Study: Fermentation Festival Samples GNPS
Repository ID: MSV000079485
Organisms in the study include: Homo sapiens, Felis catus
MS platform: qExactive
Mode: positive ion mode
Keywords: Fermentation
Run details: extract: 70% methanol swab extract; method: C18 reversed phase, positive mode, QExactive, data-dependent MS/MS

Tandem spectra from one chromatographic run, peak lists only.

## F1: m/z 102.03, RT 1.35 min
strong (>30%): 102.0916 102.1280
medium (5-30%): 102.0634
weak (<5%): 102.2774

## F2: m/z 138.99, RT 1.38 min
strong (>30%): 115.9701
medium (5-30%): 111.0806 121.0285 121.0647
weak (<5%): 121.1011

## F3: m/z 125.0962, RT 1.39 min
strong (>30%): 107.0858 125.0961
medium (5-30%): 105.0703 109.0650
weak (<5%): 111.0445

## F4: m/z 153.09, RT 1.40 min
strong (>30%): 111.0443 125.0597
medium (5-30%): 107.0858 109.0650 109.1014 110.0364 111.0806 125.0962 135.0803 153.0908

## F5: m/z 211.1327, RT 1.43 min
strong (>30%): 109.0650 133.1012 135.0804 151.1116 153.0908 169.1221 193.1219 200.9185 211.1303
medium (5-30%): 175.1115

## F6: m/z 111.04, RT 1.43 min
strong (>30%): 111.0806
medium (5-30%): 111.0443

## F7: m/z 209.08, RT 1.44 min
strong (>30%): 131.0492 149.0596 194.0571 209.0788
medium (5-30%): 123.0442 123.0806 133.1010 149.0959 151.1114 178.0625

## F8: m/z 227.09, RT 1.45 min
strong (>30%): 123.0805 140.0468 155.0701 167.0702 178.0625 181.0494 209.0808
medium (5-30%): 151.1115 181.0852 227.0907

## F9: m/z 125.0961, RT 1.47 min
strong (>30%): 107.0858 125.0961
medium (5-30%): 105.0701
weak (<5%): 107.0493 109.0650 111.0443

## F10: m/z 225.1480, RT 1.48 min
strong (>30%): 109.0651 119.0855 121.1013 123.0805 125.0960 149.0959 165.0911 165.1269 207.1013 207.1377

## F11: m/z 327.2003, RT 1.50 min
strong (>30%): 133.0860
medium (5-30%): 177.1122

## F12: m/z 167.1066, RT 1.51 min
strong (>30%): 107.0858 109.0651 149.0960 167.1064
medium (5-30%): 121.1013 125.0962 131.0855 143.9746 149.0234 149.0597

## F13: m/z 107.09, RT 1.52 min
strong (>30%): 105.0702
weak (<5%): 105.0451

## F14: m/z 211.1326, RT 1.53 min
strong (>30%): 109.0650 133.1012 135.0804 151.1117 153.0909 169.1222 193.1220 200.9182 211.1300
medium (5-30%): 175.1116

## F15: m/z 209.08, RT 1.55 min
strong (>30%): 131.0491 149.0596 209.0786
medium (5-30%): 103.0546 123.0442 123.0806 147.0439 149.0959 151.1116 191.0700

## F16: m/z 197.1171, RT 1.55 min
strong (>30%): 109.0650 109.1015 133.1013 137.0961 151.0756 151.1119 161.0956 179.0704 179.1065 197.1171

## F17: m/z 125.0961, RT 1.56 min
strong (>30%): 107.0858 125.0962
medium (5-30%): 105.0702 109.0651 111.0442

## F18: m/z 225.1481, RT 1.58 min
strong (>30%): 107.0858 109.0649 119.0854 121.1014 123.0805 123.1169 149.0960 161.1323 165.1272 207.1378

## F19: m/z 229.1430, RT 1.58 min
strong (>30%): 109.0650 135.0804 151.1116 153.0908 169.1222 200.9183
medium (5-30%): 133.1012 193.1224 218.9293 229.1406

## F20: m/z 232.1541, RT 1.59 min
strong (>30%): 133.1011 168.1380 179.1066 186.1484 197.1171
medium (5-30%): 109.1010 137.0958 151.1118 164.9999 215.1281

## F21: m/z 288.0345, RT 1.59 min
strong (>30%): 204.9973 247.0075 265.0179
medium (5-30%): 107.0493 193.0859 201.0019 207.1382 235.0958 253.1075

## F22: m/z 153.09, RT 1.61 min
strong (>30%): 107.0858 111.0443 125.0598 153.0907
medium (5-30%): 109.1014 110.0365 111.0807 125.0961 135.0805 135.1169

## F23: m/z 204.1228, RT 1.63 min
strong (>30%): 123.0805 141.0908 169.0858 187.0963
medium (5-30%): 105.0702 139.9821 151.0753
weak (<5%): 125.0960

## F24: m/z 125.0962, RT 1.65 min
strong (>30%): 107.0858 125.0962
medium (5-30%): 105.0703
weak (<5%): 109.0650

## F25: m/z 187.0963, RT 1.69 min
strong (>30%): 123.0805
medium (5-30%): 105.0702 141.0909 151.0753 169.0858 187.0963

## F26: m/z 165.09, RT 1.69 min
strong (>30%): 141.9783
medium (5-30%): 116.9664 118.9632 123.0805 139.9820 165.0903
weak (<5%): 119.0857

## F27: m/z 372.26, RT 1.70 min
strong (>30%): 133.0859 286.0101
medium (5-30%): 177.1117 268.9800 285.0100 327.2000
weak (<5%): 218.9386 235.0984

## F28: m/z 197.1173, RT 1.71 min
strong (>30%): 109.1016 133.1012 137.0961 151.1117 161.0960 179.1064 197.1164
medium (5-30%): 109.0651 119.0855 179.0700

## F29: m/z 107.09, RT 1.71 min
strong (>30%): 105.0702

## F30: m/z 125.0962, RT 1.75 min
strong (>30%): 107.0858 125.0962
medium (5-30%): 105.0704 109.0650

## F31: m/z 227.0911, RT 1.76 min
strong (>30%): 140.0467 155.0701 181.0493 209.0807
medium (5-30%): 123.0442 123.0806 151.1115 227.0909
weak (<5%): 209.1126 209.1536

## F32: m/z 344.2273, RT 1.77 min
strong (>30%): 133.0860
medium (5-30%): 177.1123 327.2008

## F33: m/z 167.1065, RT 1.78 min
strong (>30%): 107.0858 109.0651 121.1014 149.0960 167.1065
medium (5-30%): 105.0336 125.0962 131.0856 143.9752 149.0231

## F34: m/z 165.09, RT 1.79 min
strong (>30%): 141.9783
medium (5-30%): 116.9665 118.9632 123.0806 139.9820 165.0896
weak (<5%): 119.0856

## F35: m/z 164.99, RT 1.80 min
strong (>30%): 141.9783
medium (5-30%): 116.9663 118.9632 123.0806 139.9821
weak (<5%): 119.0857 147.0441 147.0802

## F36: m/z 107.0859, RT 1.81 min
strong (>30%): 105.0702 107.0858

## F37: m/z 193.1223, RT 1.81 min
strong (>30%): 105.0701 119.0858 133.0284 133.1012 135.0803 147.1167 165.1268 169.9731 175.1110 193.1218

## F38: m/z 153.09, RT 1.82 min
strong (>30%): 107.0858 111.0806 125.0962 135.0804 153.0909
medium (5-30%): 109.0650 109.1014 111.0442 125.0597 135.1167

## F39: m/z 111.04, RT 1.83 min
strong (>30%): 111.0443 111.0807
weak (<5%): 111.1164

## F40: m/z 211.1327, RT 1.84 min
strong (>30%): 109.0651 125.0597 133.1011 135.0803 153.0909 165.1274 175.1116 193.0847 193.1219 200.9182

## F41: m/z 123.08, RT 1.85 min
strong (>30%): 105.0338 123.0806
medium (5-30%): 100.0249 117.9663
weak (<5%): 105.0702 108.0566 112.8472 116.9665

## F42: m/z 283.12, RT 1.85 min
strong (>30%): 265.1406

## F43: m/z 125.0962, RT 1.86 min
strong (>30%): 107.0858 125.0962
medium (5-30%): 105.0702
weak (<5%): 107.0494 109.0650

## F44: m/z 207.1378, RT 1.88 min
strong (>30%): 149.0960 207.1377
medium (5-30%): 107.0858 119.0856 121.1014 123.0806 147.1167 161.1323 165.1272 189.1273

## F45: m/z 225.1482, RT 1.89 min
strong (>30%): 107.0858 119.0857 121.1013 123.0805 125.0961 139.0753 149.0960 161.1324 165.1272 207.1376

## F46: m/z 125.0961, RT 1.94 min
strong (>30%): 107.0858 125.0961
medium (5-30%): 105.0700
weak (<5%): 109.0652

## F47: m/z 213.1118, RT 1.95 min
strong (>30%): 107.0859 125.0963 137.0961 155.1067 163.0752 167.0701 167.1061 177.1267 195.1022 213.1118

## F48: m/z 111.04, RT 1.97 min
strong (>30%): 111.0807
medium (5-30%): 111.0444

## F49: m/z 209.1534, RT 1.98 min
strong (>30%): 107.0858 109.0651 123.0806 133.1012 139.1116 149.0960 151.0754 151.1116 173.1323 209.1534

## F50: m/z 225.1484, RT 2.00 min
strong (>30%): 107.0858 119.0856 121.1013 123.0805 139.0752 149.0960 161.1323 165.1273 189.1272 207.1377

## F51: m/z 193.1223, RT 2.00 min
strong (>30%): 105.0702 107.0859 119.0857 133.0649 133.1012 135.0803 147.1167 161.0596 175.1115 193.1220

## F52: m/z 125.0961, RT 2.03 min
strong (>30%): 107.0858 125.0962
medium (5-30%): 105.0701
weak (<5%): 109.0650

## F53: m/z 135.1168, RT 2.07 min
strong (>30%): 107.0858 135.1168
medium (5-30%): 105.0701 107.0498 109.0649 119.0858

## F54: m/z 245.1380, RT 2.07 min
strong (>30%): 125.0962 189.1120 245.1379
medium (5-30%): 107.0857 109.0652 135.0802 146.1173 153.0909 171.1013 227.1275

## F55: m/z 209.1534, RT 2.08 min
strong (>30%): 107.0858 109.0651 121.1013 123.0805 133.1012 139.1116 151.1116 173.1325 191.1430 209.1533

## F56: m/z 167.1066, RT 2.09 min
strong (>30%): 105.0338 107.0858 109.0650 121.1013 149.0960 167.1065
medium (5-30%): 105.0701 125.0962 131.0853
weak (<5%): 149.0606

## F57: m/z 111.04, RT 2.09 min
strong (>30%): 111.0807
medium (5-30%): 111.0443

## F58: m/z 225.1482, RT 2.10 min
strong (>30%): 119.0857 121.1013 123.0806 149.0960 161.1324 189.1270 207.1378
medium (5-30%): 107.0858 165.1273 167.1067

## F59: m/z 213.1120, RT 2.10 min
strong (>30%): 107.0495 163.0752 167.0701
medium (5-30%): 107.0859 135.0804 137.0962 155.1064 159.1168 195.1022 213.1119

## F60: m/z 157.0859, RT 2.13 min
strong (>30%): 111.0807 157.0844
medium (5-30%): 121.0649 129.0909 139.0754 139.1117
weak (<5%): 121.1014

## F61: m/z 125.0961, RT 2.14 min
strong (>30%): 107.0858 125.0962
weak (<5%): 105.0703 109.0650

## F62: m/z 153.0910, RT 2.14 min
strong (>30%): 107.0858 109.1015 111.0806 125.0961 135.0804 153.0909
medium (5-30%): 109.0650 111.0443 121.0287 135.1169

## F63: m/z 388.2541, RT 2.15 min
strong (>30%): 133.0860
medium (5-30%): 162.0764 177.1118 199.1804 231.0534 232.0566 249.0639 250.0687

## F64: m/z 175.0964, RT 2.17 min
strong (>30%): 111.0806 157.0858 175.0963
medium (5-30%): 129.0910 129.1469 133.1013 139.0753
weak (<5%): 131.0854

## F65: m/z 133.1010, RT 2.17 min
strong (>30%): 105.0702 133.1012
medium (5-30%): 131.0856

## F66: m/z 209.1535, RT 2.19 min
strong (>30%): 109.0651 109.1015 123.0805 125.0961 133.1011 151.1116 153.0909 173.1322 209.1534
medium (5-30%): 191.1431

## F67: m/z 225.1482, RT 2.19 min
strong (>30%): 107.0858 111.0806 121.1013 123.0805 149.0960 207.1377
medium (5-30%): 125.0961 165.1273 167.1065 189.1270

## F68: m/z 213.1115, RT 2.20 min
strong (>30%): 213.1117
medium (5-30%): 107.0859 111.0807 121.1013 137.0957 149.0960 157.0856 167.1066 175.0963 195.1014

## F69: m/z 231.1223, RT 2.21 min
strong (>30%): 111.0807 121.1013 157.0858 175.0963 213.1117 231.1216
medium (5-30%): 129.0910 139.0753 149.0959 167.1066

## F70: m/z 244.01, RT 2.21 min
strong (>30%): 105.0338 220.9921 244.0081
medium (5-30%): 116.9665 139.9821 183.1016 202.9813

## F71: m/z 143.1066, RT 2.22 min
strong (>30%): 107.0858 125.0962
medium (5-30%): 101.0965 120.0238 143.1066

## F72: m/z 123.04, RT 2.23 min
strong (>30%): 105.0338
medium (5-30%): 100.0247 105.0701 117.9663

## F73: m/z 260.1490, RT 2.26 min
strong (>30%): 165.0907 183.1015 207.1014
medium (5-30%): 119.0857 123.0805 143.1066 179.1065 207.1374 225.1123 243.1224

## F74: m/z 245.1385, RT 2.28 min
strong (>30%): 125.0961 189.1119 227.1274 245.1378
medium (5-30%): 107.0858 121.1013 135.0804 153.0908 171.1013 199.0443

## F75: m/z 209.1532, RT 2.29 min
strong (>30%): 123.0805 133.1012 151.1116 209.1534
medium (5-30%): 107.0858 109.0649 149.1323 153.0908 167.1429 173.1323

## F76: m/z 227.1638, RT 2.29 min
strong (>30%): 109.1014 123.0805 127.1117 151.1116 209.1534
medium (5-30%): 125.0961 133.1010 149.1323 173.1323 191.1428

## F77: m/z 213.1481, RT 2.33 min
strong (>30%): 107.0857 109.0650 121.1013 125.0958 131.0855 137.0962 149.0961 153.0907 167.1066 195.1013

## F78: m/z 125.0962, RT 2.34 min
strong (>30%): 107.0858 125.0962
weak (<5%): 105.0702 107.0496 109.0650

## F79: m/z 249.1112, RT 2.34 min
strong (>30%): 249.1116
medium (5-30%): 129.0700 131.0856 159.0803 161.0959 171.0802 187.0753 189.0909 204.0777 231.1012

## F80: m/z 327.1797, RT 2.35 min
strong (>30%): 327.1768
medium (5-30%): 109.0651 123.0806 125.0960 135.0805 137.0596 163.0750 281.1054 291.1591 309.1680

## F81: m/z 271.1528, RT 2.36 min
strong (>30%): 135.0805 175.1121 193.1222 235.1331 271.1535
medium (5-30%): 107.0858 109.0651 125.0962 189.1270 217.1224

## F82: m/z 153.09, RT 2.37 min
strong (>30%): 107.0858 111.0807 125.0961 135.0804 153.0909
medium (5-30%): 109.0651 109.1014 111.0444 117.0701 135.1166

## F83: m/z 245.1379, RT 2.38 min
strong (>30%): 125.0961 189.1119 245.1378
medium (5-30%): 107.0858 121.1013 135.0802 163.1116 171.1012 227.0586 227.1273

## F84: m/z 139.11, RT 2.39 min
strong (>30%): 115.9701 139.1116
medium (5-30%): 121.0285 121.1012

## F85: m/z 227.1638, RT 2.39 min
strong (>30%): 109.1014 123.0805 151.1116 209.1534
medium (5-30%): 125.0961 127.1118 133.1012 149.1324 173.1322 191.1429

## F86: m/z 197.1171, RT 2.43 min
strong (>30%): 105.0338 109.0649 109.1015 119.0857 133.1012 137.0960 151.1118 161.0958 179.1065 197.1173

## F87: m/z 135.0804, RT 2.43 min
strong (>30%): 107.0858 135.0804
medium (5-30%): 105.0700 107.0493 109.0649 117.0701
weak (<5%): 119.0859

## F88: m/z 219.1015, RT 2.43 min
strong (>30%): 189.0907 201.0908 219.1013
medium (5-30%): 129.0698 131.0855 141.0698 157.0644 159.0803 174.0674 175.0750

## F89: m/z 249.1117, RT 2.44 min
strong (>30%): 249.1116
medium (5-30%): 129.0698 131.0855 157.0647 159.0803 161.0959 187.0751 189.0908 204.0781 231.1009

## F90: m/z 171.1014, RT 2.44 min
strong (>30%): 107.0858 125.0962
medium (5-30%): 101.0964 111.0806 135.0804

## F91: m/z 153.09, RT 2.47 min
strong (>30%): 107.0858 109.0650 111.0806 121.0285 125.0961 135.0804 153.0909
medium (5-30%): 109.1014 117.0700 135.1167

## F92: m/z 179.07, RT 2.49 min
strong (>30%): 147.0439 161.0595 179.0703
medium (5-30%): 105.0338 105.0702 119.0493 119.0856 133.0648 133.1011 161.0959

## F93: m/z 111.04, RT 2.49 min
strong (>30%): 111.0443 111.0806

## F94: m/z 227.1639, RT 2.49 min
strong (>30%): 109.1014 123.0805 127.1118 151.1116 209.1535
medium (5-30%): 125.0961 133.1012 149.1324 173.1323 191.1430

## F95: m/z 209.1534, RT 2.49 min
strong (>30%): 109.1015 123.0806 133.1012 151.1116 209.1534
medium (5-30%): 121.1012 149.1324 167.1429 173.1325 191.1429

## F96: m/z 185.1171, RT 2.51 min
strong (>30%): 121.1013 139.1116 149.0960 185.1170
medium (5-30%): 105.0703 107.0858 125.0961 131.0855 153.0544 167.1065

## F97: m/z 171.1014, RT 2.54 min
strong (>30%): 107.0858 125.0962
medium (5-30%): 101.0964 111.0807 135.0802 153.0908
weak (<5%): 171.1006

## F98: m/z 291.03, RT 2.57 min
strong (>30%): 220.9921 247.0078 273.0232 291.0339
medium (5-30%): 105.0338 116.9664 210.1567 261.0230
weak (<5%): 149.0597 268.0540

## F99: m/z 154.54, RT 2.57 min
strong (>30%): 105.0338
medium (5-30%): 100.9914 106.0372 109.1015 113.9639 119.0017 131.9739 140.0467 145.0171
weak (<5%): 137.0961

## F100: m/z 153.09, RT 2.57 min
strong (>30%): 107.0858 111.0807 125.0961 135.0804 153.0909
medium (5-30%): 109.0650 109.1014 111.0444 117.0699 135.1167

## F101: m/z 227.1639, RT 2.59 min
strong (>30%): 125.0961 151.1116
medium (5-30%): 109.1014 123.0805 133.1011 149.1323 153.0907 173.1323 191.1429 209.1535

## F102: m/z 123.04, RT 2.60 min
strong (>30%): 105.0338
medium (5-30%): 105.0702 117.9664

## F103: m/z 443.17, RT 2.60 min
strong (>30%): 149.0596 233.0781 273.0233 291.0338
medium (5-30%): 105.0338 187.0077 247.0077 295.1018 339.0913
weak (<5%): 220.9918

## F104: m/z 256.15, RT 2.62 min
strong (>30%): 105.0338 143.0359 163.0278 245.0693
medium (5-30%): 106.0370 145.0173 149.0596 152.0411 221.1165 227.0586

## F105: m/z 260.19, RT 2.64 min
strong (>30%): 207.1378
medium (5-30%): 137.0960 149.0960 189.1272 225.1482
weak (<5%): 165.1271

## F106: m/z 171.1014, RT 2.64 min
strong (>30%): 107.0858 125.0961
medium (5-30%): 101.0967 111.0808 135.0804
weak (<5%): 109.0652 153.0906

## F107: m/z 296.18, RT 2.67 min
strong (>30%): 102.0679 133.0859
medium (5-30%): 105.0338 124.0807 177.1122 197.0122 198.0154 210.1206 216.0250 268.0574

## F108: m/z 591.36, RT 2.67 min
strong (>30%): 133.0859
medium (5-30%): 131.0701 177.1118 307.1511

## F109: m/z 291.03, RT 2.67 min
strong (>30%): 220.9921 247.0077 273.0232 291.0339
medium (5-30%): 105.0337 116.9665 261.0232 268.0534

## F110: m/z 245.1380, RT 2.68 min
strong (>30%): 125.0962 171.1014 189.1119 245.1379
medium (5-30%): 107.0858 135.0803 153.0911 227.1276
weak (<5%): 143.1061

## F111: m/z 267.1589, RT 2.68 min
strong (>30%): 209.1170 267.1574
medium (5-30%): 121.1012 149.0959 167.1066 189.1272 191.1064 207.1379 231.1379 249.1481

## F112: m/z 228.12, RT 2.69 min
strong (>30%): 149.0596
medium (5-30%): 105.0338
weak (<5%): 126.0995

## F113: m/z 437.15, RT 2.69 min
strong (>30%): 245.0694 263.0799
medium (5-30%): 227.0586 267.0538 315.1110 419.1376 437.1475

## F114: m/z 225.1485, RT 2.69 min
strong (>30%): 207.1378 225.1460
medium (5-30%): 105.0339 107.0857 121.1014 137.0960 147.1167 149.0961 165.1273 189.1273

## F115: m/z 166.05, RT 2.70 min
strong (>30%): 105.0338 163.0276
medium (5-30%): 100.9913 106.0372 119.0018 142.9667 142.9788 145.0170 161.0122

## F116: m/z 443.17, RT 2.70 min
strong (>30%): 149.0596 233.0781 273.0233 291.0339
medium (5-30%): 105.0337 187.0079 220.9920 247.0077 295.1013 339.0911

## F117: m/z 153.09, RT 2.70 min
strong (>30%): 107.0858 111.0807 125.0962 135.0804 153.0909
medium (5-30%): 109.0651 109.1015 111.0443 117.0699 135.1167

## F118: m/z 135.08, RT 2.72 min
strong (>30%): 107.0858 135.0804
medium (5-30%): 107.0494 117.0700
weak (<5%): 105.0702 109.0654 115.0544
